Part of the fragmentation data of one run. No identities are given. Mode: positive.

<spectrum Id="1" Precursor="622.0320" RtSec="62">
<mz_values>622.028 540.005 455.990 393.968 457.978 413.980 371.970 477.990 333.946 558.018 391.971 211.968 465.037 521.069 348.755 394.040 535.585 89.063</mz_values>
<intensity_values>100 13 8 4 3 3 3 3 3 3 3 3 3 3 3 3 3 2</intensity_values>
</spectrum>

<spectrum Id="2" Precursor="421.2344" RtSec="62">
<mz_values>421.231 321.145 349.074 366.038 102.057 406.351 147.091 205.035 379.251 188.983 309.672 172.135 267.860 379.139 146.978 214.872 316.060 215.126</mz_values>
<intensity_values>100 22 11 11 11 10 10 9 9 8 8 8 8 8 8 8 8 8</intensity_values>
</spectrum>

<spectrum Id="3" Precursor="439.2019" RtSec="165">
<mz_values>439.196 265.084 157.108 247.081 382.266 237.094 281.130 300.885 437.266 286.688 311.180 176.109 227.202 295.200 270.038 436.210 285.137 437.179</mz_values>
<intensity_values>100 18 15 11 11 9 9 8 8 8 8 8 8 8 8 8 7 7</intensity_values>
</spectrum>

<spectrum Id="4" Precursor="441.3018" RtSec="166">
<mz_values>441.297 439.192 265.086 389.787 156.142 175.138 276.171 123.037 400.796 407.231 187.044 347.193 295.221 161.971 376.135 308.949 183.135 194.117</mz_values>
<intensity_values>100 29 11 11 11 11 10 10 9 9 9 9 9 8 8 8 8 8</intensity_values>
</spectrum>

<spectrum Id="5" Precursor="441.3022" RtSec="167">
<mz_values>439.329 141.168 235.250 150.088 401.186 338.212 101.059 169.989 303.285 420.988 356.286 381.257 381.059 398.250 353.228 381.305 305.013 321.207</mz_values>
<intensity_values>100 99 87 85 82 81 76 76 76 76 75 72 71 69 68 68 66 66</intensity_values>
</spectrum>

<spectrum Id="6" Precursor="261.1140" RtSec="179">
<mz_values>221.036 106.877 220.164 223.168 137.045 147.928 205.159 217.923 131.001 123.076 158.932 101.953 153.074 173.006 200.889 214.071 216.152 259.119</mz_values>
<intensity_values>100 84 79 76 74 71 69 66 65 63 63 61 61 60 60 60 60 59</intensity_values>
</spectrum>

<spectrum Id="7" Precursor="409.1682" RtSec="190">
<mz_values>361.190 264.171 195.069 387.236 337.660 346.133 365.167 369.365 343.259 194.966 309.200 358.046 365.315 389.153 407.246 217.066 203.089 225.253</mz_values>
<intensity_values>100 84 70 70 67 63 63 63 62 61 61 61 61 61 61 59 58 58</intensity_values>
</spectrum>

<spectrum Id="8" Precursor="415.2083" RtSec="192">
<mz_values>415.202 371.134 342.098 199.065 135.121 290.965 310.251 269.067 295.203 372.051 413.260 240.142 185.976 259.096 184.903 251.097 349.885 201.188</mz_values>
<intensity_values>100 14 10 9 8 8 8 8 8 8 8 8 7 7 7 7 7 7</intensity_values>
</spectrum>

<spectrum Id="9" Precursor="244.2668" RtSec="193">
<mz_values>244.264 97.992 189.016 130.967 195.110 159.063 105.130 162.042 110.002 125.095 97.100 186.092 228.096 127.077 181.048 133.100 201.081 133.024</mz_values>
<intensity_values>100 10 8 8 8 7 7 7 7 7 7 7 7 6 6 6 6 6</intensity_values>
</spectrum>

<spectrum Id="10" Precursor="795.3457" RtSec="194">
<mz_values>409.161 410.165 135.003 411.166 412.171 349.015 231.196 248.270 208.806 597.728 791.713 512.942 617.523 389.122 539.468 311.261 421.192 533.767</mz_values>
<intensity_values>100 26 10 9 8 7 6 6 6 6 6 6 6 5 5 5 5 5</intensity_values>
</spectrum>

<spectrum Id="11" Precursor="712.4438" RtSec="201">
<mz_values>409.162 410.166 409.205 437.190 551.506 411.165 405.193 305.288 316.964 317.137 306.878 624.153 326.260 577.529 619.028 170.093 268.151 440.283</mz_values>
<intensity_values>100 24 13 6 6 6 6 5 5 5 4 4 4 4 4 4 4 4</intensity_values>
</spectrum>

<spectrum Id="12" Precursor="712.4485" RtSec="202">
<mz_values>409.161 410.164 437.195 438.192 331.205 523.912 132.990 419.260 458.147 351.899 231.081 569.206 267.891 324.239 328.268 402.191 189.093 367.853</mz_values>
<intensity_values>100 59 13 9 8 7 7 7 6 6 6 6 6 6 6 6 6 6</intensity_values>
</spectrum>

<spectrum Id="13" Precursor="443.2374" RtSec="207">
<mz_values>443.234 399.173 400.176 413.187 355.113 373.070 308.128 307.176 219.212 305.313 337.789 176.149 278.750 403.186 422.293 441.253 201.017 351.060</mz_values>
<intensity_values>100 13 6 4 4 3 3 3 3 2 2 2 2 2 2 2 2 2</intensity_values>
</spectrum>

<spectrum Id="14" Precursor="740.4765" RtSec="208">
<mz_values>437.193 438.197 439.205 326.258 440.197 615.969 246.156 287.987 396.696 466.976 289.123 442.814 668.872 405.222 487.290 509.458 610.033</mz_values>
<intensity_values>100 25 11 5 5 5 4 3 3 3 3 3 3 3 3 3 3</intensity_values>
</spectrum>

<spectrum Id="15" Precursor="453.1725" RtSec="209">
<mz_values>453.166 220.183 341.151 435.359 185.150 303.112 311.287 405.367 323.223 195.890 303.268 130.038 237.220 255.115 252.873 352.217 229.205 379.222</mz_values>
<intensity_values>100 8 8 8 8 8 8 8 8 8 8 7 7 7 7 7 7 7</intensity_values>
</spectrum>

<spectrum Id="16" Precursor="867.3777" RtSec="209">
<mz_values>453.167 454.169 455.165 437.195 135.003 456.172 438.202 334.797 480.069 457.198 303.875 249.185 438.920</mz_values>
<intensity_values>100 33 16 9 5 5 4 4 4 4 3 3 3</intensity_values>
</spectrum>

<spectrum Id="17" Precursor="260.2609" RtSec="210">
<mz_values>260.258 242.247 175.063 208.077 181.033 161.059 133.089 102.098 251.079 227.110 135.004 199.072 201.206 236.118 227.140 214.938 241.005 147.112</mz_values>
<intensity_values>100 15 13 10 6 6 6 6 5 5 5 5 5 5 5 5 5 5</intensity_values>
</spectrum>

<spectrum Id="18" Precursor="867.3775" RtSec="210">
<mz_values>453.167 454.170 455.167 437.195 456.181 400.458 450.298 332.972 451.519 631.688 429.335 431.130 396.058 493.414 139.044</mz_values>
<intensity_values>100 25 10 5 4 4 3 3 3 3 3 3 3 3 3</intensity_values>
</spectrum>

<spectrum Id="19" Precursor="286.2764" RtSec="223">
<mz_values>286.275 100.075 268.258 284.294 193.085 240.261 269.264 167.148 227.083 168.099 225.225 135.122 242.246 172.084 228.269 195.217 284.171 169.052</mz_values>
<intensity_values>100 21 15 11 9 9 9 8 8 8 8 8 8 8 7 7 7 7</intensity_values>
</spectrum>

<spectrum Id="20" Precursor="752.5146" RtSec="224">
<mz_values>437.194 438.199 337.235 439.199 338.301 338.238 356.912 515.427 573.116 470.142 339.313 612.163 256.124 163.195 288.927 289.956 709.142 339.368</mz_values>
<intensity_values>100 24 13 8 7 6 4 4 4 4 4 4 3 3 3 3 3 3</intensity_values>
</spectrum>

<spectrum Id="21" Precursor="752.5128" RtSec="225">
<mz_values>437.193 438.198 337.235 439.199 460.904 338.238 304.122 593.172 384.924 503.570 538.501 576.910 338.315 396.950 417.117 689.934 453.176</mz_values>
<intensity_values>100 40 10 10 4 4 4 4 3 3 3 3 3 3 3 3 3</intensity_values>
</spectrum>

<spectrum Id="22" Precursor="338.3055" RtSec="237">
<mz_values>338.303 322.347 290.173 336.231 151.146 275.108 302.289 182.162 197.115 80.992 224.953 121.116 146.917 295.238 173.148 179.007 199.218 322.276</mz_values>
<intensity_values>100 7 5 5 5 5 5 4 4 4 4 4 4 4 3 3 3 3</intensity_values>
</spectrum>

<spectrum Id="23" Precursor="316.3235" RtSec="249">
<mz_values>316.323 314.304 296.294 297.290 149.057 314.220 300.327 183.791 125.016 291.310 257.185 298.152 139.964 256.949 272.283 171.104 255.236 285.068</mz_values>
<intensity_values>100 12 7 4 4 4 3 2 2 2 2 2 2 2 2 2 2 2</intensity_values>
</spectrum>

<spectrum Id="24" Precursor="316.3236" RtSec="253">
<mz_values>316.322 314.307 296.295 299.317 307.933 314.210 106.086 146.062 297.298 159.075 212.060 102.095 298.305 181.993 188.987 99.081 258.921 167.946</mz_values>
<intensity_values>100 40 17 7 7 6 6 6 6 5 5 5 5 5 5 4 4 4</intensity_values>
</spectrum>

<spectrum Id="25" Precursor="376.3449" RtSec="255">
<mz_values>376.343 284.294 328.321 132.107 285.299 104.076 301.038 313.137 251.158 357.751 89.084 162.114 166.112 277.963 199.874 200.178 329.326 131.955</mz_values>
<intensity_values>100 18 11 9 5 5 5 5 4 4 4 4 4 4 4 4 4 4</intensity_values>
</spectrum>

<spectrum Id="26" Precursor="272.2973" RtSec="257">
<mz_values>272.295 213.153 213.084 216.077 169.971 244.962 270.185 158.959 194.997 247.194 257.242 61.073 231.127 135.080 175.060 228.259 203.942 142.126</mz_values>
<intensity_values>100 9 8 8 7 6 6 6 6 6 6 6 6 6 5 5 5 5</intensity_values>
</spectrum>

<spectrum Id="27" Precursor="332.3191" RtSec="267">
<mz_values>332.315 330.300 284.297 116.070 330.183 253.269 289.164 330.256 165.864 314.169 242.884 191.769 251.177 102.055 173.959 212.260 258.972 290.170</mz_values>
<intensity_values>100 29 11 4 3 3 2 2 2 2 2 2 1 1 1 1 1 1</intensity_values>
</spectrum>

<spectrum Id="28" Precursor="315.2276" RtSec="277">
<mz_values>315.225 313.217 269.141 280.157 227.005 205.069 162.028 230.898 219.997 305.261 142.986 290.048 106.088 228.946 277.874 245.901 66.097 275.164</mz_values>
<intensity_values>100 9 8 8 8 7 7 7 7 7 6 6 6 6 6 6 6 6</intensity_values>
</spectrum>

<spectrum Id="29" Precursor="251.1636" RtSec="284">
<mz_values>251.164 207.102 208.945 61.008 187.034 249.187 161.097 193.123 155.108 176.059 137.096 189.170 177.136 233.192 183.142 190.935 229.086 131.086</mz_values>
<intensity_values>100 13 12 10 9 9 8 8 8 8 8 8 8 8 7 7 7 7</intensity_values>
</spectrum>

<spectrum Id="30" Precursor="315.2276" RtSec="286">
<mz_values>315.225 313.210 251.162 142.962 107.074 176.995 202.929 258.160 269.024 313.356 199.880 275.881 160.131 180.940 225.282 276.930 251.058 244.260</mz_values>
<intensity_values>100 17 12 8 8 7 7 7 7 7 7 7 7 7 7 7 7 6</intensity_values>
</spectrum>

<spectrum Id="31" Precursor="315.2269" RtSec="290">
<mz_values>315.226 304.349 313.210 97.994 124.055 252.906 155.106 71.940 224.018 313.332 271.235 99.044 260.063 102.087 296.904 273.896 119.935 181.997</mz_values>
<intensity_values>100 11 10 9 9 8 7 7 7 7 7 7 7 7 6 6 6 6</intensity_values>
</spectrum>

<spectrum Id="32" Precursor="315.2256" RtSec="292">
<mz_values>315.226 313.211 214.919 165.013 227.046 144.002 244.112 255.212 211.138 158.022 205.227 313.378 53.934 149.004 183.135 256.999 113.110 153.091</mz_values>
<intensity_values>100 12 8 7 6 6 6 6 6 6 5 5 5 5 5 5 5 5</intensity_values>
</spectrum>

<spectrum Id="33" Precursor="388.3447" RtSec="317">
<mz_values>388.343 129.093 149.023 295.195 170.816 83.894 244.913 342.083 195.126 291.242 130.095 131.103 353.979 371.245 344.077 346.158 237.160 304.952</mz_values>
<intensity_values>100 33 19 9 7 7 7 7 6 6 6 6 6 6 6 6 6 6</intensity_values>
</spectrum>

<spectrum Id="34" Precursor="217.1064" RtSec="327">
<mz_values>217.104 179.084 146.072 178.951 135.045 215.089 194.087 100.944 176.074 185.080 149.061 179.991 143.057 170.969 95.086 181.087 175.107 143.996</mz_values>
<intensity_values>100 11 9 9 8 8 8 8 7 7 7 7 7 7 7 7 7 7</intensity_values>
</spectrum>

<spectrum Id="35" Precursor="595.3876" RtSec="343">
<mz_values>595.382 509.310 585.043 457.228 573.759 583.441 428.823 537.176 538.828 410.837 549.844 219.787 509.045 575.414 215.057 317.149 524.295 563.132</mz_values>
<intensity_values>100 6 6 6 6 6 6 6 6 5 5 5 5 5 5 5 5 5</intensity_values>
</spectrum>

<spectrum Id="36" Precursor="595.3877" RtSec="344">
<mz_values>595.381 251.965 226.956 323.183 418.047 370.135 414.827 151.033 308.124 187.142 510.275 523.949 331.180 592.448 320.185 579.382 246.122 469.132</mz_values>
<intensity_values>100 10 9 8 8 8 8 7 7 7 7 6 6 6 6 6 6 6</intensity_values>
</spectrum>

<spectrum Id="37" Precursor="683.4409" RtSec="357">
<mz_values>683.433 289.244 181.027 472.828 680.514 639.024 349.975 547.452 301.157 538.495 383.814 401.892 181.046 128.955 621.913 360.959 457.397</mz_values>
<intensity_values>100 10 10 10 9 8 8 8 8 8 7 7 7 7 7 7 7</intensity_values>
</spectrum>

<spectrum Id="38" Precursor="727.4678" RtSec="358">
<mz_values>727.460 417.168 649.752 653.623 279.264 349.942 488.783 725.516 561.046 351.015 431.952 408.014 617.821 365.137 724.578 578.826 615.000 643.357</mz_values>
<intensity_values>100 11 10 10 9 9 9 9 9 8 8 8 8 7 7 7 7 7</intensity_values>
</spectrum>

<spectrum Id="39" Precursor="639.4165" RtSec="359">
<mz_values>639.408 122.096 505.938 380.784 332.949 375.260 467.891 480.491 607.798 543.930 245.242 174.986 382.230 494.837 527.306 343.141 514.139 601.364</mz_values>
<intensity_values>100 9 9 8 8 8 8 7 7 7 7 7 7 7 7 7 7 7</intensity_values>
</spectrum>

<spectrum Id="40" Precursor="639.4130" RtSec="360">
<mz_values>639.406 135.005 369.355 530.830 365.138 529.772 574.998 192.068 614.828 156.991 520.030 616.808 226.959 459.302 243.109 436.858 586.275 534.831</mz_values>
<intensity_values>100 7 7 7 7 7 6 6 6 6 6 6 6 6 6 6 6 5</intensity_values>
</spectrum>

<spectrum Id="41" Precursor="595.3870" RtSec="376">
<mz_values>595.380 509.268 199.089 226.106 414.920 428.753 551.370 255.229 563.430 156.981 215.095 460.198 483.230 525.631 186.088 229.102 315.146 504.346</mz_values>
<intensity_values>100 12 7 6 6 6 6 6 6 6 6 6 6 5 5 5 5 5</intensity_values>
</spectrum>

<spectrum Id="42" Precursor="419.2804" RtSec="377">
<mz_values>419.276 340.166 337.149 168.217 270.283 225.947 293.139 97.055 416.385 412.831 205.950 155.072 261.269 247.197 286.271 417.150 127.111 149.017</mz_values>
<intensity_values>100 6 6 6 6 6 6 5 5 5 5 5 5 5 4 4 4 4</intensity_values>
</spectrum>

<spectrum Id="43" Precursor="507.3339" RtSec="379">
<mz_values>507.329 505.330 421.225 441.324 301.155 142.073 133.068 471.726 475.684 308.855 459.136 433.227 321.169 140.086 140.866 257.242 444.041 231.106</mz_values>
<intensity_values>100 5 5 4 4 3 3 3 3 3 3 3 3 3 3 3 3 3</intensity_values>
</spectrum>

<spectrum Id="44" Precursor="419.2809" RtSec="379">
<mz_values>419.276 142.057 177.111 263.958 323.219 375.194 282.981 302.129 266.129 367.335 139.072 267.178 381.752 208.011 333.165 273.160 253.196 417.502</mz_values>
<intensity_values>100 10 7 6 6 6 6 6 5 5 5 5 5 5 5 5 5 5</intensity_values>
</spectrum>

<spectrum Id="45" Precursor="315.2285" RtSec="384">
<mz_values>315.225 295.183 313.213 253.959 272.299 313.158 226.025 281.253 273.081 191.886 313.357 209.935 256.725 277.064 256.305 266.967 313.094 177.904</mz_values>
<intensity_values>100 11 10 7 7 7 7 7 7 7 6 6 6 6 6 6 6 6</intensity_values>
</spectrum>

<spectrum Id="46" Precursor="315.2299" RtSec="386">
<mz_values>315.226 313.219 313.183 107.094 52.956 183.133 313.682 274.144 312.288 129.100 237.131 254.219 174.973 297.337 248.901 273.890 201.059 186.055</mz_values>
<intensity_values>100 22 12 11 9 8 8 7 7 7 7 7 7 7 6 6 6 6</intensity_values>
</spectrum>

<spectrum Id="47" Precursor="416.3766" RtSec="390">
<mz_values>416.374 414.394 397.300 129.092 171.135 271.155 373.166 268.987 130.094 165.101 372.997 246.940 82.028 217.246 331.869 157.128 351.892 370.890</mz_values>
<intensity_values>100 38 25 22 22 22 20 19 16 15 15 15 15 14 14 14 13 13</intensity_values>
</spectrum>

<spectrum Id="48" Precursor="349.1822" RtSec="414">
<mz_values>349.179 160.131 153.064 347.145 215.109 327.155 199.170 305.250 138.990 279.048 142.124 291.075 309.198 280.893 347.272 320.239 302.866 278.842</mz_values>
<intensity_values>100 10 6 6 5 5 5 5 5 5 5 5 5 4 4 4 4 4</intensity_values>
</spectrum>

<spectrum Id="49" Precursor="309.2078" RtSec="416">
<mz_values>309.204 173.161 198.158 265.172 149.056 307.183 239.142 221.156 229.084 210.261 111.038 142.938 226.974 250.181 135.003 300.192 139.014 249.923</mz_values>
<intensity_values>100 10 6 6 6 6 6 5 5 5 5 5 5 5 5 5 5 5</intensity_values>
</spectrum>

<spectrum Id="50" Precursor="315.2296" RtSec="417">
<mz_values>315.226 313.234 313.212 225.167 250.946 298.189 283.111 313.347 216.808 155.139 246.859 313.301 139.892 210.991 273.081 172.994 235.198 271.236</mz_values>
<intensity_values>100 17 9 5 5 5 5 5 5 4 4 4 4 4 4 4 4 4</intensity_values>
</spectrum>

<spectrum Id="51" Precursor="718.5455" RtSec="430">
<mz_values>577.520 578.523 718.541 579.526 575.525 462.309 714.499 186.123 243.948 313.278 134.020 135.114 151.150 308.297 659.947 285.749 149.133 438.778</mz_values>
<intensity_values>100 43 33 10 6 6 6 5 5 5 5 5 5 5 4 4 4 4</intensity_values>
</spectrum>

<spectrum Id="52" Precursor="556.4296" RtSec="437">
<mz_values>169.086 155.107 181.090 554.867 304.291 241.103 170.092 297.167 85.889 200.928 370.230 436.961 459.330 197.084 224.167 215.056 553.335 220.938</mz_values>
<intensity_values>100 72 71 63 57 54 47 45 40 40 39 39 39 36 35 34 33 33</intensity_values>
</spectrum>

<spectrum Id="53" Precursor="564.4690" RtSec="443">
<mz_values>219.175 220.177 408.214 308.151 402.298 513.519 467.683 298.215 419.356 111.859 408.869 487.287 306.892 341.245 364.027 207.944 453.939 562.414</mz_values>
<intensity_values>100 30 30 29 29 27 25 25 25 24 24 24 23 23 23 23 22 22</intensity_values>
</spectrum>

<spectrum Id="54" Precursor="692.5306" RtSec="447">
<mz_values>551.504 692.528 552.507 239.231 688.519 547.474 549.481 553.516 551.617 313.272 278.951 245.080 376.872 600.943 506.098 151.147 257.181 315.276</mz_values>
<intensity_values>100 39 39 25 20 12 12 10 10 9 9 8 8 8 8 8 8 8</intensity_values>
</spectrum>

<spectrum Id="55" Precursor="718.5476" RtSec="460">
<mz_values>577.517 578.521 718.538 579.517 715.511 308.298 247.243 580.544 709.716 92.008 137.131 149.131 444.857</mz_values>
<intensity_values>100 46 30 11 5 5 4 4 4 3 3 3 3</intensity_values>
</spectrum>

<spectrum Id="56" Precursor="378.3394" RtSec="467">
<mz_values>378.334 376.318 187.000 187.926 291.050 293.097 357.824 323.279 196.132 376.276 136.929 335.870 153.892 308.148 293.261 341.298 133.987 232.077</mz_values>
<intensity_values>100 9 5 4 4 4 4 4 4 4 4 4 3 3 3 3 3 3</intensity_values>
</spectrum>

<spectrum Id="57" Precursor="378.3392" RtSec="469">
<mz_values>378.334 376.149 376.317 376.269 334.100 208.245 375.258 171.028 152.125 293.173 309.109 204.902 287.966 342.319 163.150 327.773 149.027 194.147</mz_values>
<intensity_values>100 7 7 6 6 6 6 5 5 5 5 5 5 5 5 5 4 4</intensity_values>
</spectrum>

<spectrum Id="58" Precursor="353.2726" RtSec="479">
<mz_values>338.344 218.173 265.253 351.293 144.074 310.926 283.170 293.246 160.132 78.004 231.910 99.976 140.071 278.881 141.963 163.145 290.747 271.854</mz_values>
<intensity_values>100 35 31 26 25 24 24 24 23 23 22 22 22 22 21 21 21 20</intensity_values>
</spectrum>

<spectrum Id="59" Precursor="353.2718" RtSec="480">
<mz_values>353.268 319.299 193.042 338.340 201.058 181.198 350.759 153.019 220.949 332.314 129.079 212.241 265.219 293.185 348.156 250.095 291.093 335.895</mz_values>
<intensity_values>100 10 9 9 9 8 8 8 7 7 7 7 7 7 7 7 7 7</intensity_values>
</spectrum>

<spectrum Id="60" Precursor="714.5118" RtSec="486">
<mz_values>577.518 578.517 714.510 711.411 265.255 553.248 360.206 576.548 150.134 654.710 350.969 113.131 164.008 259.990 265.190 670.665 282.274 343.859</mz_values>
<intensity_values>100 21 17 11 10 10 10 9 9 9 8 8 8 8 8 8 8 8</intensity_values>
</spectrum>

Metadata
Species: Pseudomonas
Mass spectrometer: maXis
Preparation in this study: Bacterial cultures extracted with ethyl acetate or methanol; LC-MS on a maXis qTOF.
Sample: extract: ethyl acetate
Project: Pseudomonas Isolates HumanLung CF
